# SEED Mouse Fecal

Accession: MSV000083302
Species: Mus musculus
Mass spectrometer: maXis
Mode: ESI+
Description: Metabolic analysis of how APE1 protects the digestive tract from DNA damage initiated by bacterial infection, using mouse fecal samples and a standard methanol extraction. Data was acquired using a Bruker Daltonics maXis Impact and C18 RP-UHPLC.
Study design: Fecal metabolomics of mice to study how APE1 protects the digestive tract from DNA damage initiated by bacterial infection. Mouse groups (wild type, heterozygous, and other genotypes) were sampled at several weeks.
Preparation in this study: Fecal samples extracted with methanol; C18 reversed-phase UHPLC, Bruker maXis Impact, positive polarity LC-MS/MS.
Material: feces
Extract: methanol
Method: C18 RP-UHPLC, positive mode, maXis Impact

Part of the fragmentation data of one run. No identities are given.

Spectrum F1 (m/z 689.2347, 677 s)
productMz = [123.0471,137.0638,181.0921,193.0906,195.1099,197.0853,209.0887,211.1020,237.1201,255.1306,269.1448,271.1277,325.1729,329.1709,385.1981,387.2141,686.4742,686.8201,687.3898,687.4722,687.5535,689.2335]
rel_int = [78,42,42,20,27,36,34,24,30,35,26,22,21,63,22,25,52,24,22,35,20,999]

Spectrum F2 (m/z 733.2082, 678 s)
productMz = [115.0798,117.0957,123.0467,175.1405,389.2683,409.2835,431.2956,438.3098,447.3090,460.3214,467.3280,489.3410,496.3513,496.8511,505.3537,518.3657,525.3729,547.3803,679.4841,730.8518,731.1854,731.5137]
rel_int = [321,564,357,332,349,509,500,496,350,381,576,470,450,316,475,365,348,441,353,822,999,766]

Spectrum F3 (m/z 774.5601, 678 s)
productMz = [99.0844,117.0960,175.1396,389.2660,424.2882,438.3074,447.3141,453.3106,467.3284,482.3332,496.3496,511.3558,525.3687,540.3782,569.4008,725.5259,725.8592,726.1938,726.5289,726.8628,737.5372,774.5601]
rel_int = [5,8,6,5,10,9,6,8,6,9,5,9,6,6,7,39,55,42,21,7,6,999]

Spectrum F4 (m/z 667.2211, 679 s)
productMz = [123.0469,137.0624,181.0910,193.0913,195.1071,197.0860,209.0878,221.1260,237.1192,251.1367,255.1294,267.1290,271.1267,323.1616,325.1737,329.1718,341.1701,369.2047,453.3129,496.3511,665.3721,667.2206]
rel_int = [37,25,21,23,23,25,27,16,23,16,23,20,18,13,20,29,15,15,13,15,20,999]

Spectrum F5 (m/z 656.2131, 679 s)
productMz = [123.0464,137.0627,165.0602,181.0899,193.0915,195.1055,197.0868,209.0864,211.1028,221.1272,235.1399,237.1181,239.0999,249.1219,255.1290,267.1300,295.1654,311.1596,313.1756,329.1701,653.3638,656.2132]
rel_int = [63,45,19,23,26,34,61,26,19,19,22,20,21,20,32,23,25,22,22,47,27,999]

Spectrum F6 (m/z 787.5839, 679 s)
productMz = [117.0955,388.2593,417.2798,438.3059,446.3035,447.3097,467.3269,475.3260,496.3484,504.3497,505.3528,525.3723,533.3676,562.3911,563.4004,621.4426,740.2000,740.5352,753.5270,783.8922,784.2242,784.5610]
rel_int = [640,546,603,895,947,721,687,752,564,810,579,546,845,601,559,624,750,804,594,898,999,674]

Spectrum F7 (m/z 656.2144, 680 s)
productMz = [123.0463,137.0640,179.0756,181.0905,183.0734,193.0919,195.1066,197.0867,209.0872,211.1000,221.1252,235.1402,237.1205,253.1160,255.1312,295.1683,311.1577,329.1683,341.1701,369.2009,653.3776,656.2136]
rel_int = [71,33,25,31,21,23,25,36,40,25,22,25,25,18,38,25,29,30,27,19,20,999]

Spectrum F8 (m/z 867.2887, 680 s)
productMz = [157.1273,175.1395,197.0845,255.1313,447.3046,505.3468,534.3577,788.8964,818.2441,818.5942,818.9276,819.2572,867.2889]
rel_int = [8,6,7,6,5,7,5,5,8,8,11,6,999]

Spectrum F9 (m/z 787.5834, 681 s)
productMz = [117.0967,233.1846,389.2675,409.2837,438.3060,446.3045,447.3088,453.3134,467.3286,475.3269,496.3513,504.3497,533.3674,562.3954,563.4019,621.4446,737.5327,740.5363,753.5285,783.8898,784.2271,784.5613]
rel_int = [529,549,561,764,999,862,714,500,638,845,520,812,670,802,540,572,700,613,517,749,742,751]

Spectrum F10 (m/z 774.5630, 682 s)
productMz = [424.2901,453.3123,467.3311,482.3354,496.3499,511.3563,540.3766,725.5308,725.8638,726.1978,726.5303,774.5626]
rel_int = [7,7,6,8,5,6,6,9,17,12,6,999]

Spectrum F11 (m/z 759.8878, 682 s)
productMz = [99.0849,117.0966,123.0467,137.0636,157.1272,175.1422,209.0859,255.1316,409.2823,431.2981,433.2943,438.3088,447.3104,460.3181,467.3300,547.3857,621.4421,725.5135,737.5336,740.2021,740.5355,759.8863]
rel_int = [8,11,12,10,7,8,8,7,8,8,9,12,9,13,8,8,7,8,9,8,10,999]

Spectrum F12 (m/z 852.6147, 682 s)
productMz = [117.0972,774.8992,803.5842,803.9130,804.2529,850.6036,852.6151]
rel_int = [5,5,8,14,8,6,999]

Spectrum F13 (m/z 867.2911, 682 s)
productMz = [99.0839,123.0480,157.1295,233.1854,389.2683,447.3008,476.3243,563.3814,621.4382,650.4487,679.4777,774.5571,774.8950,818.5964,823.2587,823.5972,837.9357,838.2816,867.2907]
rel_int = [6,6,6,5,5,6,5,7,6,5,8,6,6,6,7,7,5,7,999]

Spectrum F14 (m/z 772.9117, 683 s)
productMz = [409.2839,424.2901,438.3067,453.3132,467.3290,482.3337,496.3511,511.3562,525.3744,540.3788,540.8813,569.4047,679.4894,725.5260,725.8644,726.1932,726.5349,737.5327,767.5488,769.5483,769.7874,770.0386]
rel_int = [318,419,350,538,396,407,369,479,352,329,302,274,283,929,999,891,288,343,276,564,479,461]

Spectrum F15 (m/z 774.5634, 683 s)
productMz = [409.2847,424.2938,438.3063,453.3149,467.3285,482.3380,496.3505,511.3581,540.3821,569.4032,725.5280,725.8629,726.2002,737.5392,774.5629]
rel_int = [6,5,5,6,5,7,5,7,6,6,6,11,7,5,999]

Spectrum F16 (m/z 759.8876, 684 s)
productMz = [123.0477,175.1409,197.0876,380.2646,402.2786,431.2997,438.3089,447.3155,460.3237,467.3292,489.3453,496.3500,505.3610,518.3663,525.3727,547.3896,737.5382,759.8870]
rel_int = [6,5,6,5,8,6,8,7,10,7,7,7,5,6,7,7,7,999]

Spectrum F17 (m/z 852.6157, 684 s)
productMz = [175.1400,541.3724,852.6157]
rel_int = [8,6,999]

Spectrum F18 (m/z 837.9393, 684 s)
productMz = [99.0851,117.0964,447.3136,490.3313,519.3615,774.5682,788.9025,789.2398,789.5751,789.9105,837.9400]
rel_int = [5,7,6,6,5,8,11,25,18,7,999]

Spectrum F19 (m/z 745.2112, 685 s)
productMz = [117.0967,123.0468,233.1856,380.2656,389.2682,409.2827,438.3086,447.3141,467.3280,467.8298,496.3506,496.8526,525.3736,554.3965,563.4054,621.4450,679.4902,725.5248,725.8592,726.1941,737.5318,745.2109]
rel_int = [8,8,7,9,7,12,18,10,10,7,14,7,11,8,8,8,10,24,17,10,9,999]

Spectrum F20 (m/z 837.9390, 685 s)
productMz = [99.0849,157.1290,577.4003,788.9043,789.2383,789.5772,837.9396]
rel_int = [6,6,6,7,11,9,999]

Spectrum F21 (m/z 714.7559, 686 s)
productMz = [123.0464,137.0631,181.0903,197.0872,209.0887,211.1045,223.1050,237.1192,269.1490,295.1644,311.1596,329.1750,369.1995,385.1970,389.2675,409.2859,438.3046,447.3087,496.3530,711.5019,711.6649,714.7548]
rel_int = [55,45,24,33,45,30,25,32,21,20,20,30,25,20,28,26,25,21,21,20,26,999]

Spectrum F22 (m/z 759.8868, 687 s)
productMz = [380.2626,402.2758,409.2854,431.2982,438.3073,447.3148,460.3216,467.3288,489.3439,496.3532,525.3705,737.5399,759.8859]
rel_int = [6,7,5,6,6,6,7,8,7,7,5,5,999]

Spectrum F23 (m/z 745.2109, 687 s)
productMz = [117.0959,157.1097,175.1400,380.2615,389.2696,409.2831,438.3077,438.8094,447.3138,467.3291,467.8297,496.3511,496.8506,505.3562,525.3744,525.8757,554.3956,554.8981,621.4473,679.4901,737.5323,745.2098]
rel_int = [8,7,6,9,8,9,14,7,10,16,10,11,8,8,9,6,6,5,7,8,9,999]

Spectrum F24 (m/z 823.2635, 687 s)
productMz = [117.0956,157.1299,175.1405,438.3067,496.3525,497.3484,526.3685,774.2277,774.5605,774.8998,775.2282,823.2620]
rel_int = [7,5,6,5,5,5,7,24,26,15,9,999]

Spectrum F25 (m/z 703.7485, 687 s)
productMz = [123.0472,137.0632,181.0909,195.1081,197.0878,209.0880,211.1026,223.1039,237.1228,255.1327,267.1318,271.1264,311.1641,329.1735,381.2092,385.2027,387.2179,399.2170,700.2418,701.3938,701.6650,703.7469]
rel_int = [50,27,27,15,23,30,18,17,20,29,24,18,18,30,15,16,17,16,15,15,15,999]

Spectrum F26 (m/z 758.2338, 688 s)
productMz = [117.0959,380.2618,389.2660,402.2751,409.2832,431.2969,433.2982,438.3068,438.8084,447.3117,460.3228,460.8245,467.3286,489.3448,496.3506,518.3675,525.3776,547.3843,554.3958,621.4479,737.5374,754.8745]
rel_int = [579,667,556,637,999,814,572,873,553,757,883,544,910,960,874,688,694,759,707,533,558,508]

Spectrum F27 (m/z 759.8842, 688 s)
productMz = [402.2737,409.2848,431.2986,433.2984,438.3057,460.3206,467.3295,489.3407,496.3488,518.3642,737.5328,759.8846]
rel_int = [5,5,7,5,7,7,8,7,6,6,5,999]

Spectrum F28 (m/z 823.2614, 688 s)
productMz = [117.0975,467.3283,468.3201,526.3601,584.4062,774.2245,774.5626,774.8909,775.2311,795.5703,823.2604]
rel_int = [8,6,6,6,6,8,17,10,7,6,999]

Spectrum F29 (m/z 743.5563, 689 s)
productMz = [117.0956,175.1404,233.1836,380.2617,389.2676,409.2846,409.7856,438.3065,438.8086,447.3102,467.3283,496.3509,496.8532,505.3561,525.3708,554.3936,554.8975,563.4008,621.4412,679.4880,737.5309,740.5370]
rel_int = [474,432,375,512,513,999,383,844,402,798,793,828,549,428,633,563,492,481,497,584,738,376]

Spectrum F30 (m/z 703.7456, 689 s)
productMz = [123.0470,137.0620,181.0914,183.0695,193.0886,195.1078,197.0871,209.0864,211.1032,223.1032,237.1210,253.1164,271.1284,311.1601,329.1711,341.1702,385.2024,387.2190,399.2109,403.2096,700.5031,703.7457]
rel_int = [55,31,26,27,19,16,40,19,33,20,17,18,17,17,36,17,17,18,23,26,18,999]

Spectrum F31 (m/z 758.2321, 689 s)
productMz = [373.2551,380.2630,389.2679,402.2754,431.2986,433.2926,438.3059,447.3105,460.3195,467.3289,489.3414,496.3492,496.8500,505.3572,518.3646,525.3725,547.3856,554.3946,576.4081,679.4864,723.5190,737.5326]
rel_int = [570,661,583,788,999,641,902,625,928,852,839,981,654,675,783,895,720,640,652,719,671,740]

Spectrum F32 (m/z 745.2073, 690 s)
productMz = [117.0959,380.2612,389.2679,409.2827,438.3043,438.8086,447.3113,467.3260,467.8277,496.3478,496.8510,505.3564,525.3702,525.8727,554.3948,554.8943,583.4161,621.4437,679.4898,737.5306,738.5379,745.2070]
rel_int = [6,7,6,12,15,6,7,12,8,13,6,7,11,7,8,5,6,7,7,10,5,999]

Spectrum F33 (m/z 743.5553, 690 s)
productMz = [186.1315,380.2602,389.2663,409.2848,409.7856,438.3049,438.8070,447.3099,467.3273,467.8285,496.3500,496.8505,505.3556,525.3715,554.3932,554.8952,563.3995,583.4131,621.4432,679.4866,737.5325,740.5217]
rel_int = [337,458,455,744,340,928,378,489,999,408,840,474,439,544,440,378,357,357,366,500,642,309]

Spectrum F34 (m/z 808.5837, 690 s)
productMz = [117.0959,197.0864,233.1842,417.2817,438.3060,467.3269,475.3239,504.3459,533.3656,679.4896,744.8701,759.5489,759.8821,760.2191,760.5553,760.8899,806.0623,806.3114,806.5624,806.8118,807.0632,808.5833]
rel_int = [9,5,5,5,5,5,10,7,6,5,7,29,52,39,18,7,9,22,16,10,10,999]

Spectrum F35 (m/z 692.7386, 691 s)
productMz = [123.0466,137.0637,181.0905,193.0908,195.1069,197.0873,209.0877,211.0992,237.1211,255.1310,267.1314,329.1703,341.1693,345.1639,353.1665,385.1942,387.2119,403.2120,511.3596,690.8269,691.1580,692.7376]
rel_int = [49,19,23,18,27,42,35,18,20,24,18,45,17,19,16,17,19,17,14,40,36,999]

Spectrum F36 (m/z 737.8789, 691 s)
productMz = [117.0955,175.1399,351.2401,380.2617,389.2670,409.2834,409.7849,438.3048,438.8068,447.3115,467.3266,467.8304,496.3487,496.8494,505.3569,525.3721,525.8733,554.3926,554.8964,563.4009,583.4133,679.4905]
rel_int = [442,346,388,757,521,970,336,999,487,604,951,411,928,338,379,622,382,532,267,332,399,372]

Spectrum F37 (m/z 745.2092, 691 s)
productMz = [117.0960,380.2617,389.2698,409.2851,438.3063,447.3130,467.3289,467.8302,496.3511,496.8544,505.3578,525.3726,525.8740,554.3961,563.4023,583.4147,621.4479,679.4882,737.5319,745.2092]
rel_int = [6,7,6,10,12,9,12,6,12,6,5,8,6,7,6,6,5,8,8,999]

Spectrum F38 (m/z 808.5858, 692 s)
productMz = [438.3072,475.3327,496.3522,504.3481,533.3688,562.3869,591.4130,745.2108,745.5447,759.5513,759.8876,760.2173,760.5506,806.0699,806.3148,806.5668,808.5849]
rel_int = [6,7,5,5,5,5,6,7,5,17,29,19,8,6,9,9,999]

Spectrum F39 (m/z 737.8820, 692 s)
productMz = [117.0960,351.2372,380.2619,389.2677,409.2853,409.7851,438.3069,438.8086,447.3123,467.3287,467.8293,496.3500,496.8508,505.3581,525.3731,525.8731,554.3942,554.8989,563.4017,583.4163,621.4471,679.4903]
rel_int = [524,350,665,486,981,334,988,519,586,999,415,815,399,402,713,400,566,284,298,357,285,326]

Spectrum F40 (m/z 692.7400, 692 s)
productMz = [117.0964,123.0471,137.0635,181.0921,195.1067,197.0867,209.0874,211.1011,237.1197,251.1354,255.1328,267.1274,271.1251,311.1596,329.1722,357.1668,369.2058,385.2033,387.2161,690.8300,691.1654,692.7399]
rel_int = [23,59,36,27,31,27,35,17,20,16,41,15,21,20,51,22,15,23,18,38,42,999]

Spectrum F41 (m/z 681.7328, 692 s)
productMz = [123.0474,137.0615,181.0926,193.0958,195.1099,197.0863,209.0891,211.1025,237.1208,251.1358,255.1303,267.1326,269.1500,271.1252,329.1720,345.1680,365.2130,385.2019,678.2213,678.4778,679.3597,681.7325]
rel_int = [49,40,30,17,25,42,33,28,30,19,24,15,13,28,23,14,16,13,13,18,16,999]

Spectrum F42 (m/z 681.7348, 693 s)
productMz = [123.0475,137.0636,179.0770,181.0898,193.0921,195.1073,197.0885,209.0880,211.1030,221.1268,223.1041,237.1207,253.1165,255.1317,309.1421,309.1832,323.1600,329.1684,345.1675,678.4796,679.3683,681.7338]
rel_int = [51,37,16,22,20,21,43,17,23,29,20,20,26,29,15,14,15,24,16,14,15,999]

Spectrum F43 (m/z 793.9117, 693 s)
productMz = [123.0490,175.1396,197.0877,380.2628,409.2836,424.2956,438.3046,453.3145,453.8122,467.3313,482.3361,482.8381,496.3545,511.3585,540.3796,569.4066,744.8763,745.2111,745.5436,745.8799,746.2121,793.9106]
rel_int = [7,7,8,6,8,7,9,8,8,9,8,7,9,11,8,7,67,109,83,42,22,999]

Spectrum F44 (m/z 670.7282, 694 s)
productMz = [123.0469,137.0652,179.0774,181.0912,193.0910,195.1086,197.0872,209.0891,221.1242,223.1043,235.1404,237.1198,251.1354,253.1178,309.1814,313.1765,325.1735,329.1699,369.2034,667.2221,667.4662,670.7272]
rel_int = [73,54,28,38,30,38,39,45,31,24,29,38,24,24,22,32,22,54,26,26,29,999]

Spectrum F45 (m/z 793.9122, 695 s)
productMz = [117.0951,123.0468,409.2844,424.2903,438.3089,453.3149,467.3262,467.8311,482.3355,496.3500,511.3542,540.3813,621.4456,744.8763,745.2117,745.5444,745.8820,746.2133,793.9111]
rel_int = [6,6,7,8,8,7,7,5,7,6,6,7,5,45,68,51,24,12,999]

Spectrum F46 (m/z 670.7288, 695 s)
productMz = [123.0475,137.0636,165.0606,181.0913,183.0706,193.0927,195.1092,197.0859,209.0889,237.1187,253.1151,255.1312,279.1335,295.1631,313.1739,325.1752,327.1543,329.1741,337.1772,351.1937,667.4737,670.7277]
rel_int = [49,24,19,36,20,20,22,54,47,26,32,20,21,25,22,19,21,44,19,22,19,999]

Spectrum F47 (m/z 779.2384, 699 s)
productMz = [117.0984,123.0489,137.0643,175.1417,193.0939,197.0867,255.1345,409.2831,438.3065,460.3223,460.8240,467.3330,489.3440,496.3542,518.3692,665.4760,679.4924,737.5429,759.5536,760.2196,762.2917,779.2370]
rel_int = [6,8,7,7,6,9,7,8,9,9,7,8,10,8,8,7,6,8,7,9,7,999]

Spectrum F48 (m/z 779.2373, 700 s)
productMz = [117.0963,123.0476,197.0888,402.2804,403.2148,409.2869,431.2983,433.2952,438.3053,447.3130,460.3247,467.3310,489.3423,491.3444,496.3571,496.8528,518.3662,525.3713,779.2366]
rel_int = [9,7,8,6,6,8,7,5,10,5,10,9,10,5,6,6,7,6,999]

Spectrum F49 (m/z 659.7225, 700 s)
productMz = [123.0474,137.0626,179.0750,181.0902,195.1102,197.0884,209.0875,211.1026,223.1055,237.1234,255.1337,267.1319,271.1299,295.1674,313.1794,323.1613,329.1728,341.1765,343.1869,656.6349,657.6366,659.7213]
rel_int = [47,18,21,30,22,50,51,31,18,18,40,18,20,21,23,20,47,28,19,52,29,999]

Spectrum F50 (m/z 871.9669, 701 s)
productMz = [115.0815,123.0475,137.0637,157.1307,197.0896,253.1166,409.2834,793.9204,823.2604,823.6016,823.9293,869.4648,869.6246,870.3201,871.9663]
rel_int = [8,6,6,6,7,6,5,5,7,8,6,7,7,5,999]

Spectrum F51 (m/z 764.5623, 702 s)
productMz = [117.0970,123.0472,175.1409,329.1723,389.2712,409.2818,438.3083,438.8127,447.3168,467.3321,496.3520,554.3960,737.5441,744.8756,745.2102,745.5458,762.0365,762.2899,762.5410,762.7888,763.0410,764.5605]
rel_int = [9,13,9,9,10,12,17,8,11,20,13,9,10,17,26,16,41,65,52,31,21,999]

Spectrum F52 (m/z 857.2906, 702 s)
productMz = [99.0849,123.0471,403.2670,467.3352,496.3511,511.3603,519.3560,562.3984,793.5761,793.9139,808.2528,808.5868,808.9227,809.2538,853.6108,853.8547,854.6209,857.2896]
rel_int = [5,7,5,6,6,6,6,6,7,6,8,20,12,7,7,5,6,999]

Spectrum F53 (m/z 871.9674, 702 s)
productMz = [99.0855,117.0949,175.1386,483.3292,489.3430,496.3489,496.8560,512.3560,541.3676,628.4378,827.6011,869.9680,871.9653]
rel_int = [6,10,5,6,5,6,5,5,5,6,5,7,999]

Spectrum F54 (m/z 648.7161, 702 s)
productMz = [123.0471,137.0636,163.0814,181.0919,195.1096,197.0875,209.0879,211.1060,221.1262,223.1030,235.1437,237.1195,255.1329,293.1831,311.1622,313.1745,329.1731,341.1746,343.1897,345.1707,357.1691,648.7139]
rel_int = [86,44,24,32,32,69,38,25,25,66,23,30,80,23,23,37,114,54,40,26,26,999]

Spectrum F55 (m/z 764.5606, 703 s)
productMz = [117.0959,175.1422,380.2637,389.2683,409.2859,438.3062,467.3323,496.3548,496.8543,525.3778,525.8754,554.3990,583.4221,737.5338,744.8796,745.2103,762.0384,762.2897,762.5408,762.7933,763.0378,764.5594]
rel_int = [8,8,7,8,12,17,15,13,7,12,7,9,9,11,9,7,29,29,27,25,12,999]

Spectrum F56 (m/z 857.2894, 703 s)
productMz = [117.0974,123.0473,157.1296,467.3289,519.3563,525.3753,606.4175,635.4492,793.5811,808.5911,808.9182,853.6253,855.4883,857.2884]
rel_int = [6,6,5,7,6,5,5,5,6,11,7,5,5,999]

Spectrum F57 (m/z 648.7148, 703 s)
productMz = [123.0470,137.0647,181.0907,195.1105,197.0874,209.0879,211.1032,223.1044,237.1194,253.1161,255.1315,269.1494,271.1268,281.1487,283.1328,313.1763,325.1785,329.1703,341.1709,343.1910,353.2078,648.7139]
rel_int = [44,45,20,32,48,38,22,28,30,23,44,25,19,19,18,19,29,86,41,21,18,999]

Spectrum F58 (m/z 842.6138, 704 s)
productMz = [99.0861,117.0960,123.0471,137.0647,181.0931,197.0877,439.2976,460.3226,467.3286,496.3555,525.3740,584.9080,778.8918,779.2386,779.5746,793.5744,793.9108,794.2474,794.5829,794.9156,842.6127]
rel_int = [6,7,10,8,7,9,6,5,6,5,5,7,5,7,5,27,48,24,23,6,999]

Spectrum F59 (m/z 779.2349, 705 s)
productMz = [409.2844,431.2986,438.3054,460.3196,467.3294,489.3396,496.3506,518.3658,547.3886,554.3958,776.5489,776.7958,777.0532,779.2344]
rel_int = [7,6,8,8,8,6,8,6,5,7,5,7,5,999]

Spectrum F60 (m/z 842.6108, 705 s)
productMz = [175.1404,482.3365,504.3457,526.3688,583.4170,584.4081,642.4563,793.5784,793.9100,794.2476,794.5829,798.8154,840.6223,842.6113]
rel_int = [6,5,6,7,5,6,6,9,33,23,11,6,5,999]

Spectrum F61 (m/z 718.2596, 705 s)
productMz = [123.0471,179.0766,181.0921,183.0749,195.1083,197.0868,209.0884,211.1023,235.1398,237.1202,255.1329,271.1279,283.1278,311.1592,329.1705,385.1978,387.2161,397.2007,403.2109,415.2095,715.5658,718.2582]
rel_int = [41,33,21,21,38,52,20,25,25,30,27,22,19,20,44,18,22,31,26,25,24,999]

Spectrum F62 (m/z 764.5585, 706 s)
productMz = [380.2628,409.2856,409.7860,438.3057,438.8090,447.3131,467.3295,467.8327,496.3513,496.8539,505.3566,525.3730,554.3958,583.4186,621.4453,679.4882,737.5353,762.0364,762.2855,762.5363,762.7899,764.5582]
rel_int = [9,9,6,11,7,8,16,8,14,6,7,8,9,6,7,6,7,8,11,12,6,999]

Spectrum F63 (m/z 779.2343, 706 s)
productMz = [402.2763,409.2842,431.2993,438.3061,460.3254,467.3267,489.3423,496.3507,518.3666,525.3732,679.4897,737.5364,776.5489,776.7993,777.0495,777.3065,777.5502,779.2343]
rel_int = [6,6,6,6,7,7,6,8,6,6,5,5,7,14,11,8,6,999]
